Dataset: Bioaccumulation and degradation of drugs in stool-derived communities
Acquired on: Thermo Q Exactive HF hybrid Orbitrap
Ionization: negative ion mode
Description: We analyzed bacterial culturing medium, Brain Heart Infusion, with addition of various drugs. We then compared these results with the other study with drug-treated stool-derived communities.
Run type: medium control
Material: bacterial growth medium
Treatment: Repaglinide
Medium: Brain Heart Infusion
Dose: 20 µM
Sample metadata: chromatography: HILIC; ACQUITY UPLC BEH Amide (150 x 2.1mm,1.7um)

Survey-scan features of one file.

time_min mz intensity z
2.85 456.210 7.2e5 -
2.85 202.083 6.9e5 -
2.85 329.220 4.6e5 -
2.85 324.168 3.8e5 -
2.85 128.959 3.2e5 -
2.85 343.235 2.6e5 -
2.85 474.184 2.2e5 -
2.85 574.212 2.0e5 -
2.85 688.317 1.8e5 -
2.85 315.204 8.2e5 1
2.85 171.006 5.8e5 -
2.85 276.120 5.5e5 -
2.85 235.076 4.9e5 -
2.85 293.049 4.3e5 -
2.85 423.153 2.2e5 -
2.85 401.216 1.8e5 -
2.85 201.135 1.7e5 -
2.85 129.936 1.6e5 -
2.85 112.962 1.6e5 -
2.85 150.970 1.5e5 -
2.86 547.227 9.3e5 2
2.86 511.098 6.6e5 -
2.86 559.199 6.5e5 -
2.86 701.274 5.0e5 -
2.86 385.173 4.2e5 -
2.86 537.168 4.2e5 -
2.86 173.926 4.0e5 -
2.86 473.163 3.9e5 -
2.86 601.212 3.5e5 -
2.86 622.220 2.1e5 -
2.86 159.077 1.9e5 -
2.86 191.075 1.8e5 -
2.87 589.210 1.4e6 -
2.87 545.184 1.3e6 1
2.87 377.086 1.3e6 1
2.87 341.109 1.0e6 1
2.87 729.232 6.7e5 -
2.87 459.045 5.9e5 1
2.87 513.123 4.4e5 -
2.87 415.231 4.2e5 -
2.87 96.778 3.9e5 -
2.87 250.093 3.9e5 -
2.87 431.104 3.8e5 -
2.87 401.168 3.8e5 -
2.87 96.780 3.4e5 -
2.87 166.965 2.8e5 -
2.87 504.232 2.7e5 -
2.87 475.131 2.6e5 -
2.87 600.299 2.3e5 -
2.87 358.173 2.3e5 -
2.87 592.210 2.0e5 -
2.87 618.237 1.8e5 -
2.87 499.180 1.7e5 -
2.87 557.258 1.6e5 -
2.87 254.034 1.5e5 -
2.88 558.216 1.1e6 -
2.88 354.178 7.5e5 -
2.88 722.301 6.4e5 1
2.88 414.200 4.2e5 -
2.88 373.192 4.1e5 -
2.88 598.285 4.0e5 -
2.88 167.997 3.8e5 -
2.88 745.301 2.5e5 -
2.88 320.146 2.3e5 -
2.88 416.251 1.9e5 -
2.88 218.030 1.7e5 -
2.88 533.137 1.7e5 -
2.88 412.256 1.6e5 -
2.88 665.146 1.6e5 -
2.88 304.145 1.4e5 -
2.88 403.184 1.5e6 1
2.88 547.200 1.5e6 -
2.88 433.194 1.1e6 1
2.88 304.115 7.4e5 -
2.88 228.064 7.2e5 -
2.88 419.179 5.6e5 -
2.88 329.147 4.4e5 -
2.88 276.139 3.7e5 -
2.88 587.269 3.4e5 -
2.88 559.238 3.4e5 1
2.88 396.189 3.0e5 -
2.88 373.221 2.3e5 -
2.88 422.178 2.2e5 -
2.88 122.072 2.0e5 -
2.88 375.152 1.8e5 -
2.88 395.131 1.8e5 -
2.89 253.131 8.2e5 -
2.89 473.091 5.5e5 -
2.89 544.226 5.1e5 -
2.89 188.092 4.9e5 -
2.89 178.072 4.9e5 -
2.89 460.205 3.7e5 -
2.89 348.141 3.2e5 -
2.89 447.174 2.6e5 -
2.89 343.162 2.5e5 -
2.89 168.042 2.3e5 -
2.89 487.216 2.2e5 -
2.89 547.289 1.9e5 -
2.89 149.008 1.9e5 -
2.89 166.062 1.6e5 -
